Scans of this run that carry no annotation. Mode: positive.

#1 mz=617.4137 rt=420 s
- 85.1044 | 71
- 87.0473 | 79
- 89.0630 | 365
- 102.0711 | 154
- 121.0690 | 314
- 124.0854 | 142
- 133.0906 | 598
- 144.0822 | 91
- 147.0854 | 102
- 149.1009 | 62
- 155.1052 | 67
- 165.0965 | 160
- 177.1186 | 250
- 247.2143 | 361
- 248.2170 | 82
- 291.2418 | 205
- 407.2170 | 76
- 451.2439 | 90
- 614.3814 | 1000
- 614.8826 | 660
- 615.3842 | 308
- 615.8854 | 98

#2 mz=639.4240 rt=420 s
- 87.0478 | 70
- 89.0631 | 372
- 102.0716 | 109
- 121.0693 | 290
- 124.0852 | 143
- 133.0907 | 605
- 144.0823 | 122
- 146.0995 | 73
- 147.0852 | 116
- 155.1057 | 67
- 165.0967 | 146
- 166.0967 | 95
- 177.1182 | 267
- 247.2145 | 376
- 291.2418 | 244
- 407.2172 | 95
- 451.2457 | 113
- 495.2733 | 81
- 636.3953 | 1000
- 636.8973 | 710
- 637.3994 | 337
- 637.8999 | 110

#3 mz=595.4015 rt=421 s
- 85.1054 | 63
- 87.0477 | 69
- 89.0633 | 349
- 102.0713 | 139
- 121.0690 | 391
- 124.0858 | 137
- 133.0908 | 568
- 144.0824 | 74
- 147.0856 | 109
- 149.1010 | 68
- 165.0966 | 152
- 166.0971 | 69
- 177.1183 | 235
- 247.2140 | 360
- 248.2172 | 77
- 291.2415 | 183
- 407.2172 | 72
- 451.2453 | 91
- 592.3677 | 1000
- 592.8688 | 640
- 593.3704 | 331
- 593.8705 | 95

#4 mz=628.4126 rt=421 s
- 85.1043 | 110
- 87.0471 | 144
- 89.0632 | 606
- 121.0690 | 349
- 133.0904 | 1000
- 135.0855 | 111
- 144.0833 | 239
- 147.0859 | 223
- 149.1010 | 137
- 165.0973 | 196
- 166.0968 | 174
- 177.1178 | 447
- 221.1465 | 143
- 247.2142 | 615
- 248.2167 | 152
- 291.2415 | 462
- 363.1906 | 160
- 407.2183 | 346
- 451.2448 | 415
- 495.2732 | 308
- 603.3618 | 168
- 625.3793 | 132

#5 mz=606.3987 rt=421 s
- 85.1048 | 158
- 87.0474 | 129
- 89.0631 | 673
- 121.0691 | 505
- 133.0907 | 1000
- 144.0823 | 264
- 147.0852 | 265
- 149.1012 | 134
- 165.0961 | 206
- 166.0963 | 189
- 177.1182 | 478
- 221.1468 | 103
- 247.2141 | 699
- 248.2170 | 168
- 291.2415 | 439
- 363.1908 | 185
- 407.2171 | 459
- 451.2447 | 469
- 452.2472 | 134
- 495.2720 | 369
- 539.3018 | 133
- 581.3463 | 117

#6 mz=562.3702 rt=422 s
- 89.0628 | 872
- 121.0689 | 700
- 125.1010 | 268
- 133.0903 | 1000
- 135.0850 | 195
- 144.0824 | 272
- 147.0863 | 370
- 149.0645 | 421
- 163.0805 | 318
- 165.0969 | 267
- 177.1179 | 531
- 189.1182 | 355
- 227.1357 | 671
- 247.2133 | 887
- 248.2172 | 192
- 291.2406 | 543
- 363.1899 | 282
- 371.2545 | 392
- 397.2346 | 242
- 407.2177 | 626
- 451.2439 | 719
- 495.2711 | 462

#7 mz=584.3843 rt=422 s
- 85.1046 | 130
- 87.0474 | 145
- 89.0631 | 619
- 121.0688 | 472
- 133.0904 | 1000
- 144.0821 | 179
- 147.0851 | 287
- 149.1018 | 219
- 165.0965 | 280
- 177.1186 | 449
- 221.1450 | 127
- 241.2235 | 133
- 247.2142 | 824
- 248.2169 | 159
- 291.2413 | 448
- 363.1900 | 136
- 407.2176 | 443
- 451.2449 | 351
- 495.2717 | 355
- 559.3331 | 150
- 581.3492 | 542
- 582.3530 | 250

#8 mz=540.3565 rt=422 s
- 85.1049 | 126
- 89.0630 | 745
- 105.0378 | 237
- 121.0693 | 723
- 133.0903 | 1000
- 135.0848 | 146
- 144.0828 | 137
- 147.0857 | 355
- 149.0642 | 474
- 149.1004 | 169
- 163.0810 | 354
- 165.0967 | 270
- 166.0982 | 140
- 177.1187 | 529
- 247.2144 | 837
- 248.2177 | 226
- 291.2415 | 327
- 363.1885 | 234
- 407.2184 | 576
- 451.2451 | 506
- 452.2512 | 175
- 495.2729 | 404

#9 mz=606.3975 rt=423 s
- 89.0625 | 625
- 121.0684 | 439
- 133.0901 | 1000
- 144.0821 | 259
- 147.0858 | 227
- 149.0641 | 191
- 149.1016 | 241
- 163.0810 | 162
- 165.0966 | 227
- 166.0973 | 244
- 177.1173 | 461
- 247.2156 | 656
- 291.2410 | 412
- 363.1889 | 161
- 365.1479 | 224
- 407.2170 | 360
- 409.3622 | 149
- 451.2439 | 407
- 495.2708 | 248
- 581.3437 | 226
- 602.8720 | 141
- 603.3680 | 216

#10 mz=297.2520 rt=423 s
- 67.0578 | 112
- 79.0572 | 84
- 81.0733 | 344
- 83.0882 | 72
- 91.0567 | 46
- 93.0726 | 121
- 95.0889 | 423
- 107.0890 | 106
- 109.1047 | 271
- 119.0886 | 63
- 121.1048 | 78
- 123.1209 | 63
- 127.1163 | 69
- 135.1211 | 128
- 139.1174 | 50
- 155.1477 | 234
- 169.1280 | 1000
- 169.1649 | 112
- 170.1306 | 89
- 183.1429 | 131
- 251.2469 | 60
- 279.2400 | 63

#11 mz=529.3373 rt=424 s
- 85.1055 | 19
- 89.0628 | 73
- 102.0716 | 16
- 121.0684 | 91
- 133.0903 | 102
- 135.0852 | 17
- 144.0816 | 25
- 147.0842 | 27
- 149.1020 | 21
- 165.0955 | 31
- 177.1176 | 41
- 233.0822 | 20
- 247.2137 | 69
- 291.2412 | 28
- 407.2165 | 36
- 451.2430 | 28
- 495.2723 | 20
- 526.3248 | 202
- 526.8278 | 189
- 527.3270 | 95
- 527.8358 | 18
- 529.3348 | 1000

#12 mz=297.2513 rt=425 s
- 67.0578 | 72
- 79.0578 | 41
- 81.0725 | 138
- 83.0874 | 26
- 93.0725 | 53
- 95.0889 | 286
- 97.1033 | 27
- 107.0884 | 53
- 109.1049 | 138
- 113.0638 | 52
- 121.1045 | 78
- 135.1207 | 51
- 141.1313 | 51
- 151.1534 | 38
- 153.1328 | 47
- 169.1272 | 39
- 169.1642 | 364
- 170.1675 | 47
- 183.1437 | 1000
- 184.1471 | 115
- 195.1789 | 28
- 251.2457 | 144

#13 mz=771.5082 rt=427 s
- 89.0632 | 17
- 133.0900 | 28
- 144.0826 | 6
- 147.0849 | 6
- 165.0960 | 5
- 166.0951 | 8
- 177.1164 | 15
- 221.1461 | 7
- 261.2298 | 8
- 291.2397 | 9
- 305.2583 | 6
- 768.5299 | 7
- 769.4963 | 9
- 771.5090 | 1000

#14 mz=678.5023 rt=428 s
- 85.1043 | 90
- 89.0636 | 457
- 121.0693 | 196
- 133.0908 | 1000
- 147.0855 | 219
- 149.1010 | 93
- 165.0969 | 196
- 177.1195 | 391
- 209.1241 | 105
- 247.2148 | 686
- 261.2300 | 105
- 291.2421 | 771
- 292.2467 | 152
- 335.2693 | 99
- 337.1171 | 390
- 338.1211 | 87
- 365.1497 | 641
- 366.1526 | 141
- 379.1652 | 237
- 661.4750 | 161
- 662.4760 | 94
- 678.4990 | 250

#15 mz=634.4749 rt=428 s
- 85.1052 | 132
- 87.0477 | 86
- 89.0632 | 499
- 121.0694 | 244
- 133.0908 | 1000
- 135.0842 | 85
- 147.0858 | 181
- 149.1020 | 118
- 165.0978 | 323
- 166.0987 | 105
- 177.1187 | 465
- 209.1235 | 135
- 221.1468 | 103
- 247.2148 | 757
- 248.2179 | 149
- 291.2427 | 886
- 292.2444 | 165
- 335.2694 | 86
- 337.1167 | 467
- 338.1201 | 117
- 491.3018 | 128
- 617.4489 | 270

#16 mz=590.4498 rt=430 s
- 85.1048 | 102
- 89.0641 | 462
- 121.0700 | 315
- 133.0917 | 1000
- 134.0933 | 77
- 135.0843 | 77
- 147.0866 | 173
- 149.1031 | 82
- 165.0977 | 391
- 177.1200 | 369
- 209.1263 | 132
- 247.2167 | 759
- 248.2194 | 148
- 261.2314 | 136
- 273.2335 | 74
- 291.2440 | 762
- 292.2481 | 158
- 447.2769 | 142
- 451.2546 | 94
- 573.4230 | 270
- 574.4285 | 95
- 587.3841 | 77

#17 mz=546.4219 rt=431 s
- 85.1056 | 135
- 89.0646 | 494
- 121.0702 | 507
- 133.0919 | 815
- 134.0965 | 74
- 147.0862 | 235
- 149.1024 | 96
- 163.1182 | 98
- 165.0981 | 462
- 177.1193 | 246
- 209.1263 | 185
- 221.1492 | 71
- 247.2163 | 1000
- 248.2194 | 170
- 261.2326 | 99
- 291.2441 | 767
- 292.2489 | 192
- 335.2705 | 80
- 337.1183 | 165
- 403.2513 | 232
- 529.3958 | 264
- 530.3975 | 81

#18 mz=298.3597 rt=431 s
- 79.0585 | 126
- 81.0739 | 122
- 83.0892 | 113
- 91.0585 | 56
- 93.0736 | 242
- 95.0897 | 148
- 97.0689 | 57
- 97.1039 | 37
- 107.0902 | 256
- 109.1059 | 85
- 111.0859 | 48
- 121.1066 | 278
- 135.1227 | 275
- 136.1264 | 41
- 137.1386 | 36
- 149.1390 | 146
- 151.1548 | 41
- 158.1975 | 154
- 167.1499 | 156
- 186.2293 | 139
- 233.2362 | 98
- 298.3597 | 1000

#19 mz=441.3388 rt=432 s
- 85.1047 | 38
- 89.0628 | 71
- 93.0753 | 19
- 95.0907 | 19
- 109.1051 | 20
- 121.0706 | 177
- 133.0912 | 64
- 135.1221 | 20
- 147.0841 | 41
- 147.1239 | 19
- 149.0670 | 46
- 149.1031 | 21
- 163.1200 | 21
- 165.0982 | 48
- 247.2162 | 111
- 291.2429 | 35
- 315.1863 | 20
- 387.1689 | 27
- 416.1990 | 23
- 433.2100 | 19
- 439.4084 | 20
- 441.3373 | 1000

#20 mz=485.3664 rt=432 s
- 71.0906 | 25
- 85.1067 | 17
- 87.0493 | 16
- 89.0637 | 102
- 105.0375 | 23
- 121.0695 | 68
- 133.0909 | 101
- 149.0665 | 20
- 163.0808 | 31
- 165.0983 | 37
- 177.1199 | 55
- 247.1401 | 17
- 247.2155 | 98
- 265.1537 | 18
- 283.1886 | 16
- 291.2447 | 54
- 305.1882 | 25
- 333.2012 | 17
- 340.2326 | 19
- 419.2426 | 20
- 482.8017 | 16
- 485.3653 | 1000

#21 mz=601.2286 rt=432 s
- 85.1055 | 6
- 89.0638 | 20
- 121.0695 | 10
- 133.0922 | 43
- 144.0840 | 6
- 149.0667 | 9
- 163.0818 | 14
- 177.1190 | 21
- 233.0883 | 190
- 234.0907 | 22
- 261.1208 | 17
- 261.2332 | 11
- 365.1503 | 22
- 381.1104 | 241
- 382.1148 | 48
- 383.1125 | 8
- 409.1452 | 7
- 421.1444 | 8
- 479.1878 | 90
- 480.1916 | 21
- 599.3812 | 25
- 601.2292 | 1000

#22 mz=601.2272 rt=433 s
- 85.1047 | 8
- 89.0634 | 21
- 121.0691 | 12
- 133.0916 | 31
- 144.0827 | 8
- 149.0675 | 10
- 163.0821 | 12
- 177.1183 | 16
- 233.0875 | 176
- 234.0912 | 21
- 261.1200 | 14
- 261.2318 | 13
- 365.1490 | 25
- 381.1082 | 197
- 382.1135 | 41
- 383.1165 | 7
- 421.1404 | 9
- 428.2873 | 7
- 479.1858 | 128
- 480.1887 | 39
- 599.3800 | 25
- 601.2273 | 1000

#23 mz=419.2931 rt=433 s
- 71.0873 | 14
- 89.0644 | 30
- 123.0124 | 13
- 133.0923 | 37
- 141.0241 | 29
- 142.0674 | 14
- 151.0095 | 12
- 163.0582 | 22
- 169.0196 | 41
- 177.1228 | 10
- 180.9964 | 15
- 187.0311 | 17
- 197.0170 | 22
- 207.0558 | 12
- 215.0273 | 11
- 293.1474 | 49
- 333.1815 | 13
- 397.1860 | 15
- 415.2000 | 34
- 416.2044 | 14
- 417.2783 | 17
- 419.2933 | 1000

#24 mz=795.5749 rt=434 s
- 89.0632 | 5
- 133.0919 | 13
- 177.1178 | 6
- 792.6265 | 5
- 793.5547 | 23
- 795.5740 | 1000

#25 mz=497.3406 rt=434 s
- 73.0315 | 17
- 87.0472 | 22
- 89.0636 | 110
- 102.0715 | 32
- 124.0853 | 25
- 133.0909 | 146
- 166.0986 | 22
- 177.1203 | 50
- 233.0751 | 22
- 241.2261 | 18
- 251.0899 | 31
- 261.1201 | 21
- 333.2016 | 21
- 415.1974 | 37
- 433.2120 | 54
- 451.2228 | 18
- 472.3144 | 28
- 494.3305 | 225
- 494.8322 | 195
- 495.2724 | 20
- 495.3372 | 84
- 497.3397 | 1000

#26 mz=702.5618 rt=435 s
- 71.0900 | 69
- 85.1050 | 112
- 87.0475 | 50
- 89.0633 | 467
- 99.1203 | 62
- 113.1361 | 81
- 117.0951 | 81
- 127.1534 | 64
- 131.0756 | 51
- 133.0910 | 1000
- 134.0952 | 63
- 177.1190 | 468
- 178.1229 | 50
- 221.1469 | 122
- 265.1740 | 60
- 271.2745 | 47
- 315.3020 | 91
- 365.1485 | 64
- 503.3257 | 80
- 685.5309 | 239
- 686.5380 | 125
- 702.5640 | 385

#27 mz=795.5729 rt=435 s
- 89.0638 | 6
- 133.0900 | 10
- 177.1180 | 5
- 792.4919 | 5
- 793.0029 | 6
- 793.5596 | 14
- 795.5726 | 1000

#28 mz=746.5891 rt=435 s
- 85.1049 | 92
- 89.0634 | 401
- 99.1210 | 67
- 113.1366 | 81
- 117.0946 | 90
- 127.1524 | 46
- 131.0747 | 54
- 133.0909 | 1000
- 134.0940 | 60
- 175.1030 | 69
- 177.1192 | 541
- 178.1221 | 45
- 183.2177 | 62
- 221.1462 | 180
- 227.2454 | 54
- 265.1743 | 73
- 271.2750 | 48
- 315.3016 | 75
- 547.3528 | 60
- 729.5632 | 217
- 730.5655 | 110
- 746.5909 | 536

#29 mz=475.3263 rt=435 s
- 71.0901 | 29
- 89.0634 | 141
- 133.0912 | 191
- 135.1239 | 24
- 142.0913 | 87
- 144.0835 | 28
- 149.1383 | 26
- 154.0926 | 111
- 172.1053 | 23
- 177.1177 | 77
- 251.0937 | 36
- 277.1050 | 37
- 411.1481 | 50
- 413.1609 | 31
- 431.1679 | 37
- 449.1810 | 89
- 450.8046 | 24
- 472.3167 | 393
- 472.8174 | 203
- 473.3628 | 1000
- 473.8256 | 30
- 475.3244 | 951

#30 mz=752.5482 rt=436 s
- 749.4749 | 15
- 749.5305 | 32
- 750.5328 | 16
- 752.5482 | 1000

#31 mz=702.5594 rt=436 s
- 85.1046 | 123
- 89.0630 | 489
- 99.1202 | 52
- 111.1204 | 42
- 113.1365 | 103
- 117.0956 | 78
- 127.1537 | 67
- 131.0757 | 40
- 133.0907 | 1000
- 134.0942 | 69
- 175.1020 | 51
- 177.1184 | 525
- 183.2174 | 41
- 221.1448 | 154
- 265.1729 | 53
- 271.2735 | 63
- 315.2993 | 94
- 365.1487 | 62
- 503.3211 | 87
- 685.5338 | 251
- 686.5349 | 77
- 702.5599 | 420

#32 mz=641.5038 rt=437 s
- 85.1048 | 150
- 87.0469 | 50
- 89.0631 | 471
- 113.1370 | 48
- 117.0945 | 50
- 125.1393 | 35
- 127.1510 | 38
- 131.0761 | 74
- 133.0907 | 1000
- 134.0947 | 58
- 177.1180 | 394
- 183.2182 | 37
- 221.1452 | 111
- 261.2322 | 37
- 265.1782 | 38
- 271.2751 | 46
- 315.2992 | 35
- 459.2950 | 60
- 472.3127 | 69
- 472.8135 | 35
- 638.4229 | 38
- 639.4272 | 504

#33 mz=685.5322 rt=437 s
- 71.0900 | 62
- 85.1045 | 144
- 87.0467 | 56
- 89.0632 | 553
- 99.1204 | 34
- 113.1356 | 71
- 117.0957 | 141
- 125.1386 | 34
- 127.1529 | 41
- 131.0761 | 56
- 133.0910 | 1000
- 134.0936 | 84
- 141.1668 | 35
- 177.1184 | 524
- 221.1477 | 111
- 271.2730 | 60
- 309.2008 | 46
- 315.2984 | 46
- 503.3232 | 42
- 516.3441 | 38
- 682.4456 | 72
- 683.4551 | 331

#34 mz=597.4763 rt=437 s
- 71.0883 | 70
- 85.1045 | 164
- 87.0480 | 65
- 89.0630 | 587
- 97.1051 | 38
- 99.1209 | 43
- 113.1363 | 43
- 117.0960 | 64
- 127.1519 | 49
- 133.0908 | 1000
- 134.0953 | 67
- 149.0647 | 42
- 163.0817 | 47
- 177.1180 | 406
- 221.1483 | 68
- 289.1707 | 37
- 315.3025 | 38
- 381.1051 | 71
- 415.2657 | 50
- 428.2882 | 53
- 595.3226 | 38
- 595.4005 | 615

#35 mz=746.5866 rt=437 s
- 71.0891 | 59
- 85.1046 | 104
- 89.0630 | 384
- 113.1365 | 73
- 117.0949 | 80
- 127.1525 | 109
- 131.0749 | 70
- 133.0908 | 1000
- 134.0948 | 80
- 175.1029 | 58
- 177.1184 | 621
- 178.1220 | 61
- 183.2178 | 111
- 221.1460 | 164
- 227.2444 | 87
- 265.1756 | 61
- 271.2719 | 76
- 315.2993 | 107
- 547.3539 | 71
- 729.5606 | 309
- 730.5651 | 121
- 746.5867 | 615

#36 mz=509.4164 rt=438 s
- 69.0731 | 47
- 71.0887 | 134
- 85.1035 | 158
- 87.0448 | 34
- 89.0621 | 635
- 90.0671 | 55
- 97.1025 | 62
- 107.0742 | 35
- 111.1195 | 61
- 117.0931 | 69
- 133.0891 | 878
- 134.0922 | 54
- 177.1166 | 266
- 239.1595 | 35
- 283.1831 | 67
- 289.1681 | 96
- 327.2089 | 105
- 333.2017 | 61
- 377.2213 | 59
- 415.1877 | 76
- 419.2328 | 47
- 507.3389 | 1000

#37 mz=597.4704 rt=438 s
- 71.0874 | 87
- 85.1033 | 148
- 87.0465 | 63
- 89.0623 | 597
- 99.1197 | 51
- 111.1199 | 45
- 113.1353 | 104
- 117.0927 | 65
- 127.1514 | 50
- 133.0890 | 1000
- 134.0926 | 54
- 177.1169 | 440
- 178.1183 | 40
- 183.2148 | 43
- 221.1442 | 92
- 227.2429 | 42
- 315.2955 | 40
- 340.2277 | 44
- 415.2616 | 58
- 428.2809 | 64
- 594.3745 | 45
- 595.3933 | 267

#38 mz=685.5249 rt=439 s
- 71.0882 | 82
- 85.1038 | 132
- 87.0463 | 47
- 89.0620 | 542
- 99.1190 | 49
- 111.1184 | 57
- 113.1348 | 69
- 117.0945 | 67
- 127.1504 | 57
- 131.0741 | 50
- 133.0891 | 1000
- 134.0926 | 77
- 175.0999 | 50
- 177.1162 | 471
- 178.1186 | 56
- 183.2155 | 60
- 221.1444 | 90
- 227.2423 | 52
- 271.2694 | 52
- 315.2967 | 55
- 683.4482 | 91
- 685.5273 | 43

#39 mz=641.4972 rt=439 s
- 71.0881 | 61
- 85.1041 | 128
- 87.0462 | 57
- 89.0620 | 601
- 90.0648 | 42
- 97.1026 | 34
- 99.1188 | 53
- 111.1202 | 31
- 113.1357 | 67
- 117.0946 | 95
- 127.1508 | 49
- 133.0889 | 1000
- 134.0924 | 75
- 175.0997 | 37
- 177.1161 | 434
- 178.1206 | 42
- 183.2137 | 56
- 221.1439 | 118
- 227.2441 | 38
- 271.2714 | 39
- 459.2935 | 35
- 639.4221 | 118

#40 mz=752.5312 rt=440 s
- 751.5284 | 1000
- 752.5324 | 385

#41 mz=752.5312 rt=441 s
- 751.5286 | 1000
- 752.5322 | 386

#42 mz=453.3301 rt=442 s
- 73.0301 | 44
- 80.0564 | 29
- 85.1023 | 48
- 87.0455 | 31
- 89.0611 | 251
- 102.0678 | 40
- 133.0883 | 312
- 177.1153 | 55
- 207.0571 | 68
- 218.1003 | 37
- 233.0720 | 65
- 251.0839 | 115
- 275.1190 | 32
- 277.0992 | 97
- 296.1981 | 72
- 321.1255 | 35
- 428.2773 | 83
- 428.7805 | 37
- 450.2904 | 1000
- 450.7933 | 736
- 451.2951 | 203
- 451.7909 | 35

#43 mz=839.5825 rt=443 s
- 89.0615 | 5
- 133.0880 | 12
- 177.1151 | 7
- 835.6260 | 5
- 839.5821 | 1000

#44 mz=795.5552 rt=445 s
- 133.0883 | 7
- 795.5560 | 1000

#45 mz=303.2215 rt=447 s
- 71.0147 | 238
- 72.0185 | 12
- 89.0252 | 1000
- 90.0288 | 32
- 99.0099 | 54
- 107.0368 | 16
- 117.0203 | 24
- 145.0884 | 225
- 146.0917 | 14
- 155.0727 | 20

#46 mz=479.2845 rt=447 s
- 89.0615 | 51
- 109.0063 | 24
- 133.0882 | 80
- 137.0021 | 445
- 147.0239 | 51
- 155.0126 | 27
- 163.0188 | 24
- 175.0181 | 31
- 177.1150 | 28
- 191.0136 | 175
- 193.0659 | 46
- 200.9980 | 105
- 219.0088 | 1000
- 220.0117 | 73
- 237.0203 | 90
- 275.0728 | 66
- 283.1810 | 32
- 293.0833 | 85
- 330.1822 | 23
- 349.1472 | 72
- 375.1530 | 24
- 469.1786 | 23

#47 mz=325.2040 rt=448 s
- 110.9774 | 15
- 128.9878 | 25
- 129.0254 | 11
- 131.0396 | 14
- 146.9992 | 24
- 149.0506 | 31
- 167.0616 | 32
- 172.9812 | 10
- 190.9899 | 19
- 203.0617 | 12
- 205.0153 | 10
- 221.0738 | 19
- 247.0530 | 16
- 249.0485 | 13
- 265.0644 | 18
- 269.1402 | 102
- 270.1430 | 10
- 277.1377 | 19
- 278.1410 | 10
- 303.1154 | 10
- 321.1284 | 18
- 325.2043 | 1000

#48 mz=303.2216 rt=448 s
- 71.0150 | 221
- 89.0253 | 1000
- 90.0281 | 27
- 99.0098 | 60
- 107.0366 | 19
- 117.0204 | 23
- 145.0885 | 196
- 146.0923 | 15
- 155.0727 | 18
- 201.1507 | 10

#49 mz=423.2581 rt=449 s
- 106.9912 | 11
- 134.9868 | 130
- 152.9978 | 438
- 154.0010 | 15
- 162.9823 | 349
- 163.9855 | 16
- 180.9931 | 1000
- 181.9964 | 46
- 182.9972 | 12
- 199.0039 | 137
- 237.0568 | 43
- 255.0671 | 14
- 311.1310 | 14

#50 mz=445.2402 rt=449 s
- 177.0321 | 19
- 179.0714 | 78
- 217.9784 | 12
- 259.0392 | 72
- 277.0494 | 11
- 287.1075 | 17
- 315.1030 | 82
- 316.1058 | 11
- 333.1131 | 53
- 343.1706 | 21
- 371.1658 | 20
- 389.1774 | 117
- 390.1797 | 21
- 443.3423 | 1000
- 445.2406 | 262

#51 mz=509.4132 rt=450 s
- 71.0877 | 55
- 85.1035 | 190
- 87.0454 | 43
- 89.0617 | 692
- 90.0657 | 39
- 111.1185 | 32
- 113.1351 | 33
- 127.1515 | 34
- 133.0884 | 720
- 134.0918 | 55
- 177.1154 | 260
- 180.9938 | 36
- 183.2150 | 50
- 205.0947 | 50
- 239.1545 | 39
- 274.1863 | 47
- 283.1797 | 43
- 296.1984 | 1000
- 296.6987 | 322
- 297.2006 | 58
- 321.1265 | 30
- 327.2064 | 64

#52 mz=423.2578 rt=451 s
- 106.9913 | 12
- 134.9867 | 135
- 152.9977 | 458
- 154.0009 | 14
- 162.9822 | 361
- 163.9855 | 15
- 171.0085 | 11
- 180.9930 | 1000
- 181.9965 | 43
- 182.9972 | 12
- 199.0037 | 140
- 237.0565 | 40
- 255.0672 | 12
- 311.1311 | 12

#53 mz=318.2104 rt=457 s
- 105.0357 | 233
- 106.0390 | 112
- 137.0149 | 47
- 145.0207 | 70
- 149.0621 | 477
- 150.0658 | 316
- 161.0679 | 174
- 163.0297 | 182
- 181.0408 | 179
- 183.0808 | 170
- 189.0456 | 97
- 205.0941 | 161
- 207.0563 | 375
- 225.0671 | 100
- 227.1086 | 152
- 233.0739 | 338
- 251.0839 | 390
- 275.1917 | 55
- 277.0991 | 329
- 296.1979 | 139
- 296.7004 | 79
- 318.2105 | 1000

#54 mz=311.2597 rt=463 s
- 95.0528 | 36
- 105.0349 | 501
- 107.0878 | 35
- 121.1022 | 45
- 135.1208 | 42
- 149.0620 | 1000
- 149.1374 | 36
- 311.2585 | 342

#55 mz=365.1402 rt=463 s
- 105.0354 | 70
- 197.0144 | 40
- 215.0262 | 48
- 243.1068 | 52
- 301.1538 | 55
- 325.2030 | 59
- 362.7460 | 38
- 365.1423 | 1000

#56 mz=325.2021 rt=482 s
- 107.0879 | 52
- 151.0043 | 56
- 157.1033 | 50
- 184.2084 | 87
- 186.2235 | 641
- 187.2269 | 51
- 269.1371 | 88
- 325.2020 | 1000

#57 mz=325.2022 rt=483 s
- 121.1030 | 43
- 186.2253 | 270
- 187.2253 | 61
- 215.0293 | 82
- 269.1364 | 98
- 325.2027 | 1000

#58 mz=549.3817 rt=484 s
- 142.0601 | 6
- 155.1089 | 6
- 163.0777 | 11
- 233.0625 | 14
- 243.1270 | 7
- 261.1568 | 7
- 337.1066 | 79
- 338.1111 | 20
- 381.1896 | 6
- 545.4066 | 7
- 546.4114 | 170
- 547.3080 | 19
- 547.3687 | 65
- 547.4117 | 50
- 547.8729 | 9
- 549.3810 | 1000

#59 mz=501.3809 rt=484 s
- 89.0608 | 17
- 101.0608 | 52
- 121.0667 | 31
- 133.0868 | 28
- 165.0936 | 41
- 209.1180 | 28
- 261.1101 | 65
- 290.2593 | 17
- 315.1909 | 26
- 455.3559 | 23
- 498.2835 | 29
- 498.3717 | 36
- 499.3793 | 646
- 501.3815 | 1000

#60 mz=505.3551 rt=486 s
- 101.0606 | 50
- 109.1034 | 11
- 199.0973 | 12
- 261.1142 | 18
- 337.1689 | 20
- 338.1636 | 8
- 377.1958 | 10
- 501.3844 | 11
- 502.3106 | 14
- 502.3831 | 321
- 503.3436 | 44
- 503.3862 | 80
- 505.3546 | 1000

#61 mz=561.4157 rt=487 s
- 87.0450 | 61
- 99.0833 | 51
- 105.0344 | 33
- 108.0872 | 46
- 115.0755 | 50
- 117.0924 | 215
- 149.0587 | 35
- 167.0347 | 68
- 175.1366 | 129
- 211.0250 | 36
- 229.0384 | 37
- 233.1776 | 37
- 257.0344 | 51
- 261.1139 | 145
- 307.2645 | 57
- 313.0974 | 37
- 325.2008 | 215
- 326.2029 | 44
- 558.4094 | 40
- 559.2620 | 72
- 559.3107 | 82
- 559.3859 | 1000

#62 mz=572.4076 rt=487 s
- 115.0762 | 116
- 117.0913 | 750
- 118.0956 | 140
- 159.1210 | 147
- 175.1333 | 398
- 233.1762 | 273
- 243.0416 | 136
- 255.1640 | 185
- 261.1120 | 637
- 291.2202 | 116
- 313.1990 | 174
- 331.2083 | 143
- 337.1079 | 1000
- 338.1098 | 258
- 365.1407 | 494
- 389.2484 | 145
- 393.3546 | 182
- 429.2869 | 162
- 447.2994 | 148
- 505.3411 | 121
- 569.3922 | 373
- 570.4062 | 210

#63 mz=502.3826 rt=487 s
- 261.1161 | 20
- 499.2801 | 28
- 499.3757 | 128
- 500.3853 | 65
- 502.3834 | 1000

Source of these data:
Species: Homo sapiens
MS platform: maXis
Preparation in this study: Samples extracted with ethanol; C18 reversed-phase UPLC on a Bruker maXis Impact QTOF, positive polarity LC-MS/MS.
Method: C18 RP-UPLC maXis Impact positive mode
Material: oral cavity swab
Clinical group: healthy late preterm infant
Keywords: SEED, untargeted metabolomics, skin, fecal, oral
